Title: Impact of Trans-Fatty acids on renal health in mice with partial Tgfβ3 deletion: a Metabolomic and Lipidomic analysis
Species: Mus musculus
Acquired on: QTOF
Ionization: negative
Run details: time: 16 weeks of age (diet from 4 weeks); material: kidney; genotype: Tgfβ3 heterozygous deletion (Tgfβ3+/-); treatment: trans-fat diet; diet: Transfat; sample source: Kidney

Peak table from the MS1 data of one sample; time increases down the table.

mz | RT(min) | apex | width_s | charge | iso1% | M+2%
782.532 | 11.30 | 1.8e3 | 23 | 1 | 47 | -
670.029 | 11.30 | 1.6e3 | 253 | - | - | -
773.142 | 11.30 | 9.0e2 | 212 | - | - | -
180.917 | 11.33 | 1.3e3 | 69 | - | - | -
846.501 | 11.36 | 1.3e3 | 15 | 1 | 53 | -
381.233 | 11.36 | 1.0e3 | 478 | - | - | -
974.603 | 11.36 | 9.3e2 | 15 | 1 | 60 | -
311.962 | 11.38 | 8.5e2 | 15 | - | - | -
820.064 | 11.40 | 1.9e3 | 256 | - | - | -
386.983 | 11.41 | 8.3e2 | 38 | - | - | -
865.502 | 11.43 | 2.4e3 | 19 | 1 | 61 | -
160.976 | 11.43 | 1.0e3 | 6 | - | - | -
625.107 | 11.45 | 1.0e3 | 207 | - | - | -
256.935 | 11.48 | 1.6e3 | 254 | - | - | -
685.529 | 11.50 | 1.6e3 | 27 | - | - | -
282.011 | 11.50 | 1.4e3 | 233 | - | - | -
356.030 | 11.51 | 2.8e3 | 208 | - | - | -
817.501 | 11.53 | 2.9e3 | 28 | - | - | -
68.996 | 11.53 | 8.8e2 | 147 | - | - | -
760.558 | 11.53 | 8.7e2 | 14 | - | - | -
237.020 | 11.55 | 1.1e3 | 114 | - | - | -
813.537 | 11.56 | 2.8e3 | 29 | 1 | 49 | -
801.136 | 11.56 | 9.9e2 | 208 | - | - | -
804.071 | 11.56 | 8.3e2 | 254 | - | - | -
818.506 | 11.58 | 1.5e3 | 27 | - | - | -
841.502 | 11.58 | 1.3e3 | 17 | 1 | 70 | -
444.021 | 11.60 | 1.0e3 | 207 | - | - | -
880.085 | 11.60 | 1.0e3 | 192 | - | - | -
881.523 | 11.60 | 9.7e2 | 31 | - | - | -
748.560 | 11.61 | 8.5e2 | 45 | - | - | -
218.983 | 11.61 | 8.3e2 | 17 | - | - | -
296.992 | 11.65 | 8.8e2 | 202 | - | - | -
793.502 | 11.68 | 1.8e3 | 18 | 1 | 50 | -
533.023 | 11.70 | 2.1e3 | 262 | - | - | -
451.969 | 11.71 | 8.4e2 | 215 | - | - | -
248.080 | 11.75 | 8.5e2 | 16 | - | - | -
160.975 | 11.78 | 1.1e3 | 5 | - | - | -
596.010 | 11.80 | 2.0e3 | 253 | - | - | -
255.942 | 11.81 | 1.2e3 | 128 | - | - | -
765.575 | 11.81 | 8.8e2 | 25 | 1 | 59 | -
244.972 | 11.81 | 8.4e2 | 39 | - | - | -
110.981 | 11.83 | 1.2e3 | 39 | - | - | -
236.951 | 11.83 | 8.7e2 | 30 | - | - | -
523.989 | 11.85 | 1.5e3 | 244 | - | - | -
733.550 | 11.90 | 2.9e3 | 25 | 1 | 53 | -
176.951 | 11.93 | 8.4e2 | 32 | - | - | -
118.937 | 11.95 | 8.8e2 | 6 | - | - | -
221.975 | 11.95 | 8.5e2 | 14 | - | - | -
443.830 | 11.95 | 8.4e2 | 143 | - | - | -
235.926 | 11.96 | 2.8e3 | 342 | - | - | -
597.011 | 11.98 | 1.0e3 | 253 | - | - | -
206.989 | 12.00 | 2.6e3 | 12 | - | - | -
330.953 | 12.00 | 2.0e3 | 249 | - | - | -
763.560 | 12.00 | 1.3e3 | 23 | 1 | 52 | -
770.507 | 12.03 | 1.3e3 | 58 | - | - | -
218.984 | 12.03 | 9.0e2 | 48 | - | - | -
368.006 | 12.05 | 8.4e2 | 90 | - | - | -
241.059 | 12.06 | 9.3e2 | 109 | - | - | -
248.962 | 12.08 | 2.2e3 | 319 | - | - | -
448.976 | 12.08 | 1.6e3 | 250 | - | - | -
239.905 | 12.08 | 1.0e3 | 38 | - | - | -
449.971 | 12.10 | 1.9e3 | 237 | - | - | -
196.920 | 12.10 | 9.7e2 | 251 | - | - | -
374.955 | 12.11 | 2.7e3 | 246 | - | - | -
365.921 | 12.11 | 9.7e2 | 139 | - | - | -
326.904 | 12.11 | 9.4e2 | 195 | - | - | -
57.951 | 12.13 | 8.6e2 | 46 | - | - | -
521.992 | 12.15 | 2.5e3 | 246 | - | - | -
162.839 | 12.15 | 1.2e3 | 271 | - | - | -
218.868 | 12.15 | 1.0e3 | 149 | - | - | -
289.906 | 12.15 | 9.1e2 | 22 | - | - | -
291.903 | 12.15 | 8.8e2 | 19 | - | - | -
189.932 | 12.16 | 1.5e3 | 130 | - | - | -
598.008 | 12.18 | 1.2e3 | 253 | - | - | -
534.490 | 12.18 | 1.1e3 | 14 | - | - | -
193.030 | 12.18 | 9.5e2 | 175 | - | - | -
262.860 | 12.18 | 9.3e2 | 81 | - | - | -
679.411 | 12.20 | 2.3e3 | 16 | 1 | 40 | -
570.466 | 12.20 | 1.3e3 | 14 | - | - | -
188.948 | 12.20 | 8.3e2 | 37 | - | - | -
352.860 | 12.23 | 2.0e3 | 90 | - | - | -
669.383 | 12.23 | 1.4e3 | 15 | 1 | 47 | -
377.949 | 12.28 | 1.0e3 | 137 | - | - | -
745.501 | 12.28 | 9.0e2 | 16 | - | - | -
1051.943 | 12.30 | 1.4e3 | 257 | - | - | -
146.961 | 12.33 | 1.5e3 | 12 | - | - | -
160.842 | 12.33 | 1.2e3 | 268 | - | - | -
371.958 | 12.33 | 1.0e3 | 228 | - | - | -
110.979 | 12.35 | 1.3e3 | 24 | - | - | -
363.927 | 12.38 | 1.5e3 | 146 | - | - | -
129.867 | 12.41 | 1.0e3 | 135 | - | - | -
319.890 | 12.41 | 9.3e2 | 117 | - | - | -
782.531 | 12.43 | 1.4e3 | 19 | - | - | -
795.519 | 12.43 | 8.4e2 | 23 | - | - | -
180.917 | 12.45 | 1.4e3 | 103 | - | - | -
194.923 | 12.46 | 1.3e3 | 214 | - | - | -
774.529 | 12.48 | 2.0e3 | 20 | 1 | 41 | -
402.976 | 12.48 | 1.1e3 | 248 | - | - | -
568.495 | 12.48 | 1.1e3 | 12 | - | - | -
114.949 | 12.50 | 9.4e2 | 12 | - | - | -
867.518 | 12.53 | 1.8e3 | 28 | - | - | -
176.950 | 12.55 | 1.0e3 | 21 | - | - | -
831.507 | 12.55 | 8.4e2 | 26 | - | - | -
861.544 | 12.56 | 8.8e2 | 43 | 1 | 61 | -
877.522 | 12.58 | 2.2e3 | 25 | - | - | -
780.516 | 12.58 | 1.5e3 | 17 | 1 | 55 | -
764.554 | 12.58 | 1.2e3 | 27 | 1 | 59 | -
807.509 | 12.58 | 1.1e3 | 30 | - | - | -
262.859 | 12.58 | 9.5e2 | 22 | - | - | -
982.456 | 12.58 | 9.2e2 | 35 | 1 | 90 | -
878.515 | 12.60 | 2.4e3 | 30 | 1 | 56 | -
951.526 | 12.60 | 2.3e3 | 28 | 1 | 53 | -
830.094 | 12.60 | 1.9e3 | 339 | - | - | -
960.477 | 12.60 | 1.6e3 | 26 | 1 | 73 | 45
738.536 | 12.60 | 1.5e3 | 27 | - | - | -
945.510 | 12.60 | 1.4e3 | 26 | 1 | 87 | -
915.476 | 12.60 | 1.4e3 | 24 | 1 | 55 | -
895.498 | 12.60 | 1.1e3 | 22 | - | - | -
739.534 | 12.63 | 1.3e3 | 28 | 1 | 44 | -
1013.497 | 12.63 | 9.8e2 | 29 | 1 | 81 | -
805.523 | 12.63 | 8.8e2 | 14 | - | - | -
799.532 | 12.65 | 2.5e3 | 28 | - | - | -
808.511 | 12.65 | 8.8e2 | 36 | - | - | -
894.497 | 12.66 | 1.5e3 | 27 | - | - | -
534.021 | 12.68 | 1.4e3 | 263 | - | - | -
689.551 | 12.68 | 1.2e3 | 26 | - | - | -
843.515 | 12.68 | 9.7e2 | 27 | - | - | -
737.533 | 12.70 | 3.0e3 | 28 | - | - | -
1019.513 | 12.70 | 1.1e3 | 28 | - | - | -
914.470 | 12.71 | 9.5e2 | 29 | - | - | -
236.950 | 12.71 | 8.9e2 | 57 | - | - | -
225.006 | 12.73 | 8.8e2 | 23 | - | - | -
819.513 | 12.74 | 2.6e3 | 36 | 1 | 55 | -
804.480 | 12.74 | 1.3e3 | 20 | - | - | -
401.975 | 12.74 | 8.9e2 | 241 | - | - | -
339.988 | 12.76 | 2.1e3 | 257 | - | - | -
1049.935 | 12.76 | 8.3e2 | 702 | - | - | -
607.040 | 12.78 | 1.6e3 | 360 | - | - | -
311.962 | 12.78 | 1.0e3 | 96 | - | - | -
822.535 | 12.79 | 9.0e2 | 27 | - | - | -
321.212 | 12.83 | 8.5e2 | 106 | - | - | -
459.004 | 12.84 | 2.5e3 | 261 | - | - | -
281.968 | 12.84 | 8.7e2 | 15 | - | - | -
294.182 | 12.88 | 8.4e2 | 176 | - | - | -
522.992 | 12.91 | 1.2e3 | 245 | - | - | -
879.088 | 12.91 | 8.8e2 | 198 | - | - | -
795.518 | 12.96 | 1.2e3 | 24 | - | - | -
849.548 | 13.03 | 1.8e3 | 33 | - | - | -
296.992 | 13.04 | 8.7e2 | 52 | - | - | -
140.900 | 13.06 | 9.2e2 | 197 | - | - | -
352.856 | 13.08 | 1.7e3 | 18 | - | - | -
370.003 | 13.09 | 2.1e3 | 273 | - | - | -
875.151 | 13.09 | 9.2e2 | 156 | - | - | -
751.533 | 13.11 | 2.5e3 | 36 | - | - | -
949.505 | 13.11 | 1.7e3 | 18 | - | - | -
768.497 | 13.11 | 1.0e3 | 18 | - | - | -
694.481 | 13.13 | 9.6e2 | 17 | 1 | 51 | -
473.400 | 13.14 | 1.7e3 | 46 | - | - | -
810.520 | 13.14 | 1.3e3 | 15 | - | - | -
292.984 | 13.16 | 1.2e3 | 77 | - | - | -
144.923 | 13.16 | 1.0e3 | 21 | - | - | -
874.150 | 13.19 | 1.2e3 | 147 | - | - | -
901.506 | 13.19 | 1.0e3 | 23 | - | - | -
950.507 | 13.19 | 1.0e3 | 20 | - | - | -
836.544 | 13.19 | 8.8e2 | 22 | - | - | -
854.495 | 13.21 | 1.2e3 | 20 | 1 | 59 | -
221.975 | 13.21 | 9.0e2 | 6 | - | - | -
688.492 | 13.23 | 2.0e3 | 22 | 1 | 47 | -
128.932 | 13.23 | 1.0e3 | 32 | - | - | -
110.981 | 13.24 | 1.6e3 | 61 | - | - | -
835.525 | 13.24 | 1.5e3 | 22 | 1 | 56 | -
926.508 | 13.26 | 1.5e3 | 19 | - | - | -
289.907 | 13.28 | 9.4e2 | 35 | - | - | -
94.919 | 13.28 | 8.8e2 | 19 | - | - | -
218.982 | 13.28 | 8.3e2 | 28 | - | - | -
225.006 | 13.29 | 1.2e3 | 18 | - | - | -
998.027 | 13.29 | 9.1e2 | 8 | 2 | 68 | -
310.964 | 13.31 | 1.5e3 | 313 | - | - | -
327.184 | 13.31 | 1.3e3 | 585 | - | - | -
925.505 | 13.33 | 2.2e3 | 21 | - | - | -
898.559 | 13.33 | 1.6e3 | 20 | 1 | 62 | -
740.518 | 13.33 | 9.1e2 | 26 | - | - | -
150.010 | 13.39 | 9.3e2 | 233 | - | - | -
895.082 | 13.41 | 1.4e3 | 161 | - | - | -
384.936 | 13.41 | 9.5e2 | 203 | - | - | -
652.475 | 13.43 | 9.4e2 | 11 | - | - | -
661.370 | 13.44 | 1.4e3 | 11 | - | - | -
650.497 | 13.44 | 1.3e3 | 12 | - | - | -
942.546 | 13.44 | 1.1e3 | 25 | - | - | -
666.446 | 13.44 | 1.0e3 | 14 | 1 | 56 | -
664.447 | 13.46 | 1.3e3 | 14 | - | - | -
352.868 | 13.48 | 1.3e3 | 10 | - | - | -
1011.535 | 13.48 | 8.6e2 | 17 | - | - | -
663.367 | 13.48 | 8.3e2 | 9 | - | - | -
773.580 | 13.49 | 2.4e3 | 22 | 1 | 61 | -
292.982 | 13.49 | 1.2e3 | 6 | - | - | -
97.932 | 13.49 | 1.1e3 | 104 | - | - | -
896.081 | 13.49 | 1.0e3 | 171 | - | - | -
810.547 | 13.51 | 1.8e3 | 15 | - | - | -
873.159 | 13.51 | 1.3e3 | 96 | - | - | -
